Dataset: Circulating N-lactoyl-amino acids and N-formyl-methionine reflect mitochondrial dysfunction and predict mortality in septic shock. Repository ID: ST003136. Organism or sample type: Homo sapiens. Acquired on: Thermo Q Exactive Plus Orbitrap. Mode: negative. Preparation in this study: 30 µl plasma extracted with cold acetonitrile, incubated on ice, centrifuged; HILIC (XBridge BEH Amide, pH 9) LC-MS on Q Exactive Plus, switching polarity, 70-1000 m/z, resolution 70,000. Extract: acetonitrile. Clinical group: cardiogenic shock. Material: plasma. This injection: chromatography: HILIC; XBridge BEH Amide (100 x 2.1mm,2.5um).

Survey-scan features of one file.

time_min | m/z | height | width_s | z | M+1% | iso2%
1.93 | 221.039 | 8.2e4 | 18 | - | - | -
1.93 | 188.072 | 7.4e4 | 17 | - | - | -
1.95 | 197.043 | 1.1e5 | 16 | - | - | -
1.95 | 132.868 | 5.7e4 | 22 | - | - | -
1.95 | 329.115 | 5.3e4 | 14 | - | - | -
1.95 | 160.040 | 5.0e4 | 13 | - | - | -
1.95 | 584.384 | 4.9e4 | 26 | - | - | -
1.97 | 155.002 | 1.0e6 | 22 | 1 | 3 | 4
1.97 | 87.045 | 5.4e5 | 22 | - | - | -
1.97 | 161.046 | 2.5e5 | 16 | - | - | -
1.97 | 223.055 | 1.3e5 | 13 | - | - | -
1.97 | 146.082 | 7.5e4 | 13 | - | - | -
1.97 | 283.076 | 7.1e4 | 16 | - | - | -
1.97 | 143.035 | 5.3e4 | 12 | - | - | -
1.99 | 391.286 | 6.9e5 | 24 | 1 | 28 | -
1.99 | 590.881 | 1.7e5 | 31 | 1 | 23 | -
1.99 | 136.892 | 1.5e5 | 14 | - | - | -
1.99 | 227.129 | 9.2e4 | 14 | - | - | -
1.99 | 187.098 | 5.4e4 | 34 | - | - | -
1.99 | 183.078 | 4.9e4 | 10 | - | - | -
2.01 | 242.176 | 8.3e5 | 19 | 1 | 13 | -
2.01 | 179.035 | 7.2e5 | 19 | 1 | 10 | -
2.01 | 134.895 | 5.5e5 | 14 | - | - | -
2.01 | 451.307 | 3.4e5 | 25 | - | - | -
2.01 | 178.015 | 3.0e5 | 11 | - | - | -
2.01 | 239.093 | 1.4e5 | 17 | - | - | -
2.01 | 221.067 | 1.4e5 | 12 | - | - | -
2.01 | 193.051 | 1.2e5 | 20 | - | - | -
2.01 | 250.109 | 7.2e4 | 12 | - | - | -
2.01 | 135.895 | 6.9e4 | 14 | - | - | -
2.01 | 584.357 | 5.0e4 | 29 | - | - | -
2.03 | 200.129 | 1.5e5 | 25 | - | - | -
2.03 | 293.055 | 6.4e4 | 6 | - | - | -
2.03 | 163.051 | 5.2e4 | 12 | - | - | -
2.03 | 116.072 | 5.0e4 | 12 | - | - | -
2.05 | 159.103 | 8.1e5 | 37 | 1 | 11 | -
2.05 | 125.036 | 3.1e5 | 14 | - | - | -
2.05 | 156.991 | 2.7e5 | 101 | - | - | -
2.05 | 311.223 | 1.1e5 | 28 | - | - | -
2.05 | 476.931 | 9.7e4 | 7 | - | - | -
2.05 | 434.291 | 9.7e4 | 23 | - | - | -
2.05 | 119.050 | 9.7e4 | 19 | - | - | -
2.05 | 115.037 | 7.4e4 | 6 | - | - | -
2.05 | 410.987 | 7.2e4 | 5 | - | - | -
2.05 | 412.985 | 7.0e4 | 5 | - | - | -
2.05 | 478.928 | 6.6e4 | 7 | - | - | -
2.05 | 474.934 | 6.0e4 | 5 | - | - | -
2.07 | 147.045 | 1.9e5 | 19 | - | - | -
2.07 | 331.130 | 1.6e5 | 18 | 1 | 23 | -
2.07 | 173.046 | 8.5e4 | 11 | - | - | -
2.07 | 293.008 | 7.5e4 | 16 | - | - | -
2.07 | 233.067 | 5.9e4 | 13 | - | - | -
2.07 | 167.852 | 4.9e4 | 16 | - | - | -
2.07 | 467.086 | 4.9e4 | 6 | - | - | -
2.09 | 127.076 | 5.2e5 | 14 | 1 | 9 | -
2.09 | 285.044 | 1.0e5 | 24 | - | - | -
2.11 | 337.004 | 7.4e5 | 11 | 1 | 11 | 95
2.11 | 563.992 | 6.5e5 | 13 | 1 | 27 | 28
2.11 | 127.040 | 5.1e5 | 17 | 1 | 6 | -
2.11 | 561.994 | 4.6e5 | 13 | 1 | 27 | -
2.11 | 561.207 | 1.0e5 | 11 | 1 | 25 | 102
2.11 | 452.310 | 1.0e5 | 24 | - | - | -
2.11 | 291.010 | 7.4e4 | 18 | - | - | -
2.11 | 169.850 | 7.2e4 | 16 | - | - | -
2.11 | 268.931 | 5.1e4 | 10 | - | - | -
2.13 | 178.844 | 1.0e6 | 7 | - | - | -
2.13 | 142.917 | 9.1e5 | 13 | - | - | -
2.13 | 140.919 | 8.9e5 | 13 | - | - | -
2.13 | 115.004 | 6.1e5 | 12 | - | - | -
2.13 | 151.040 | 5.5e5 | 22 | 1 | 10 | -
2.13 | 182.825 | 2.8e5 | 11 | - | - | -
2.13 | 189.004 | 1.9e5 | 12 | - | - | -
2.13 | 574.252 | 1.6e5 | 13 | 1 | 25 | -
2.13 | 317.099 | 1.5e5 | 13 | - | - | -
2.13 | 180.827 | 1.4e5 | 11 | - | - | -
2.13 | 228.954 | 1.3e5 | 10 | - | - | -
2.13 | 179.844 | 1.2e5 | 14 | - | - | -
2.13 | 226.956 | 1.2e5 | 10 | - | - | -
2.13 | 447.206 | 7.8e4 | 24 | - | - | -
2.13 | 598.251 | 7.1e4 | 13 | - | - | -
2.13 | 207.051 | 6.6e4 | 16 | - | - | -
2.13 | 160.843 | 6.2e4 | 10 | - | - | -
2.13 | 176.850 | 5.7e4 | 13 | - | - | -
2.15 | 78.921 | 1.7e5 | 6 | - | - | -
2.15 | 184.823 | 1.3e5 | 11 | - | - | -
2.15 | 80.919 | 1.0e5 | 12 | - | - | -
2.15 | 393.024 | 9.7e4 | 14 | - | - | -
2.17 | 100.004 | 4.9e5 | 16 | - | - | -
2.17 | 114.986 | 1.1e5 | 17 | - | - | -
2.19 | 180.842 | 1.0e6 | 14 | - | - | -
2.19 | 72.993 | 9.6e5 | 16 | - | - | -
2.19 | 93.035 | 1.9e5 | 23 | - | - | -
2.19 | 576.250 | 1.3e5 | 14 | - | - | -
2.19 | 181.842 | 1.3e5 | 13 | - | - | -
2.19 | 147.066 | 1.2e5 | 18 | - | - | -
2.19 | 391.027 | 1.1e5 | 12 | - | - | -
2.19 | 411.056 | 9.8e4 | 14 | - | - | -
2.19 | 562.334 | 9.5e4 | 23 | - | - | -
2.19 | 413.054 | 8.2e4 | 14 | - | - | -
2.19 | 151.045 | 8.1e4 | 13 | - | - | -
